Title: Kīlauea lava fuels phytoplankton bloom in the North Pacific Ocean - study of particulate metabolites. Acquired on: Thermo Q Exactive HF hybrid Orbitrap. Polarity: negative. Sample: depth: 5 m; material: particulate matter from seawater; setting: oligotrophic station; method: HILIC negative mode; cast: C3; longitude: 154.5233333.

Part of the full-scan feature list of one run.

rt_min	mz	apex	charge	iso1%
0.09	101.023	3.0e5	-	-
0.09	122.035	2.9e5	-	-
0.09	115.039	2.4e5	-	-
0.09	85.999	2.3e5	-	-
0.09	165.019	2.2e5	-	-
0.09	82.953	2.2e5	-	-
0.09	115.003	1.9e5	-	-
0.09	69.008	1.8e5	-	-
0.09	198.023	1.7e5	-	-
0.09	224.038	1.3e5	-	-
0.09	94.029	1.2e5	-	-
0.09	125.023	1.1e5	-	-
0.09	129.055	1.1e5	-	-
0.09	137.023	9.0e4	-	-
0.09	141.018	8.3e4	-	-
0.09	112.003	7.9e4	-	-
0.09	229.073	6.7e4	-	-
0.09	110.024	6.6e4	-	-
0.09	127.039	6.3e4	-	-
0.09	88.003	6.1e4	-	-
0.09	94.913	5.9e4	-	-
0.09	155.070	5.2e4	-	-
0.09	164.083	5.2e4	-	-
0.09	165.055	5.1e4	-	-
0.14	117.018	2.7e5	-	-
0.14	89.023	1.3e5	-	-
0.16	328.017	2.3e5	-	-
0.16	244.020	1.0e5	-	-
0.16	138.910	8.1e4	-	-
0.18	292.837	3.0e5	-	-
0.18	372.809	1.8e5	-	-
0.18	227.770	1.6e5	-	-
0.18	196.885	1.2e5	-	-
0.18	427.942	9.7e4	-	-
0.18	316.890	9.4e4	-	-
0.18	61.008	9.4e4	-	-
0.18	157.012	8.8e4	-	-
0.19	196.903	1.5e5	-	-
0.19	96.984	7.7e4	-	-
0.21	60.957	2.0e5	-	-
0.21	212.872	5.5e4	-	-
0.23	192.911	2.6e5	-	-
0.23	273.883	1.6e5	-	-
0.23	176.895	9.7e4	-	-
0.23	61.006	9.0e4	-	-
0.24	169.833	2.3e5	-	-
0.24	132.867	2.2e5	-	-
0.24	167.836	2.0e5	-	-
0.24	171.831	1.6e5	-	-
0.24	134.864	1.4e5	-	-
0.26	227.057	1.1e5	-	-
0.28	61.017	2.2e5	-	-
0.30	60.974	1.2e5	-	-
0.30	78.966	9.9e4	-	-
0.30	256.086	6.8e4	-	-
0.33	250.145	1.2e5	-	-
0.33	222.970	8.8e4	-	-
0.34	473.283	1.2e5	-	-
0.34	283.629	1.1e5	-	-
0.34	63.961	9.8e4	-	-
0.34	64.000	8.3e4	-	-
0.36	92.049	2.4e5	-	-
0.36	283.638	1.4e5	-	-
0.36	211.282	1.1e5	-	-
0.36	79.956	1.1e5	-	-
0.36	268.071	1.1e5	-	-
0.38	88.003	8.0e4	-	-
0.39	60.967	1.3e5	-	-
0.39	246.057	1.2e5	-	-
0.39	238.870	7.6e4	-	-
0.41	336.328	1.9e5	-	-
0.41	61.009	1.1e5	-	-
0.41	102.055	1.0e5	-	-
0.41	60.974	9.7e4	-	-
0.44	61.027	1.7e5	-	-
0.46	308.048	1.0e5	-	-
0.48	60.979	1.1e5	-	-
0.48	148.112	9.7e4	-	-
0.48	194.940	9.3e4	-	-
0.48	129.091	6.4e4	-	-
0.49	211.063	8.7e4	-	-
0.51	227.761	1.3e5	-	-
0.51	125.899	8.8e4	-	-
0.51	112.985	6.6e4	-	-
0.54	281.249	9.7e4	-	-
0.54	250.145	8.7e4	-	-
0.54	87.008	8.4e4	-	-
0.57	238.870	7.7e4	-	-
0.57	100.039	5.9e4	-	-
0.59	60.947	1.9e5	-	-
0.61	240.871	1.4e5	-	-
0.61	84.008	9.8e4	-	-
0.63	249.970	2.5e5	-	-
0.63	61.036	1.5e5	-	-
0.63	164.035	1.0e5	-	-
0.63	60.976	9.1e4	-	-
0.64	227.754	1.3e5	-	-
0.66	61.027	2.0e5	-	-
0.67	292.892	1.2e5	-	-
0.67	206.046	1.0e5	-	-
0.69	60.957	1.6e5	-	-
0.69	235.954	1.2e5	-	-
0.71	284.268	3.0e5	-	-
0.71	256.236	2.8e5	-	-
0.71	246.057	8.1e4	-	-
0.74	256.086	9.9e4	-	-
0.75	237.871	5.6e4	-	-
0.77	129.091	7.3e4	-	-
0.80	325.185	7.6e4	-	-
0.82	60.978	1.0e5	-	-
0.82	157.012	7.2e4	-	-
0.84	96.984	1.0e5	-	-
0.84	61.009	8.3e4	-	-
0.84	311.169	7.0e4	-	-
0.85	268.072	9.3e4	-	-
0.85	273.884	8.0e4	-	-
0.85	125.899	6.5e4	-	-
0.85	562.875	5.8e4	-	-
0.87	227.750	1.4e5	-	-
0.89	87.008	5.8e4	-	-
0.92	60.947	1.6e5	-	-
0.95	141.000	3.0e5	-	-
0.95	79.956	9.1e4	-	-
0.97	283.629	9.0e4	-	-
0.98	239.113	7.5e4	-	-
1.00	61.017	1.8e5	-	-
1.00	60.967	1.4e5	-	-
1.00	148.112	9.0e4	-	-
1.00	96.969	7.0e4	-	-
1.01	60.979	8.7e4	-	-
1.01	129.055	7.1e4	-	-
1.03	227.746	1.3e5	-	-
1.03	138.019	1.1e5	-	-
1.03	115.039	9.5e4	-	-
1.03	233.154	7.3e4	-	-
1.08	109.040	1.2e5	-	-
1.08	246.057	9.0e4	-	-
1.09	212.872	8.6e4	-	-
1.09	273.883	7.1e4	-	-
1.11	280.265	1.1e5	-	-
1.13	61.009	8.9e4	-	-
1.17	111.019	1.7e5	-	-
1.19	98.024	1.0e5	-	-
1.21	227.743	1.3e5	-	-
1.21	84.008	1.1e5	-	-
1.21	286.912	9.0e4	-	-
1.21	411.090	7.1e4	-	-
1.24	232.925	2.2e5	-	-
1.24	250.145	8.7e4	-	-
1.25	61.115	3.0e5	-	-
1.25	281.249	9.7e4	-	-
1.25	238.109	8.8e4	-	-
1.27	109.040	1.7e5	-	-
1.27	89.023	1.1e5	-	-
1.29	61.010	8.4e4	-	-
1.30	377.143	1.8e5	-	-
1.30	240.871	9.6e4	-	-
1.32	562.874	1.2e5	-	-
1.32	310.902	1.1e5	-	-
1.32	96.969	6.9e4	-	-
1.33	61.003	1.5e5	-	-
1.33	239.113	6.6e4	-	-
1.37	60.957	1.5e5	-	-
1.37	156.943	9.0e4	-	-
1.37	212.872	8.6e4	-	-
1.38	366.036	1.3e5	-	-
1.40	227.057	7.2e4	-	-
1.43	117.018	7.3e4	-	-
1.45	124.990	6.7e4	-	-
1.46	317.140	2.5e5	-	-
1.46	199.054	1.8e5	-	-
1.46	399.031	1.6e5	-	-
1.46	257.086	1.6e5	-	-
1.46	346.872	1.2e5	-	-
1.48	265.148	9.1e4	-	-
1.48	348.870	8.8e4	-	-
1.50	311.169	8.3e4	-	-
1.51	238.109	8.8e4	-	-
1.51	281.249	5.9e4	-	-
1.51	101.023	5.8e4	-	-
1.51	222.970	5.3e4	-	-
1.54	61.002	1.7e5	-	-
1.54	251.096	1.5e5	-	-
1.54	322.942	1.4e5	-	-
1.56	363.019	1.3e5	-	-
1.56	61.009	7.9e4	-	-
1.56	171.831	5.4e4	-	-
1.56	355.098	5.3e4	-	-
1.58	371.078	2.3e5	-	-
1.58	227.201	1.8e5	-	-
1.58	309.172	1.7e5	-	-
1.58	277.145	1.6e5	-	-
1.58	277.181	1.3e5	-	-
1.58	60.974	8.7e4	-	-
1.59	400.853	1.3e5	-	-
1.59	221.154	1.1e5	-	-
1.59	305.082	9.9e4	-	-
1.59	233.154	9.2e4	-	-
1.59	165.040	9.0e4	-	-
1.59	411.090	7.3e4	-	-
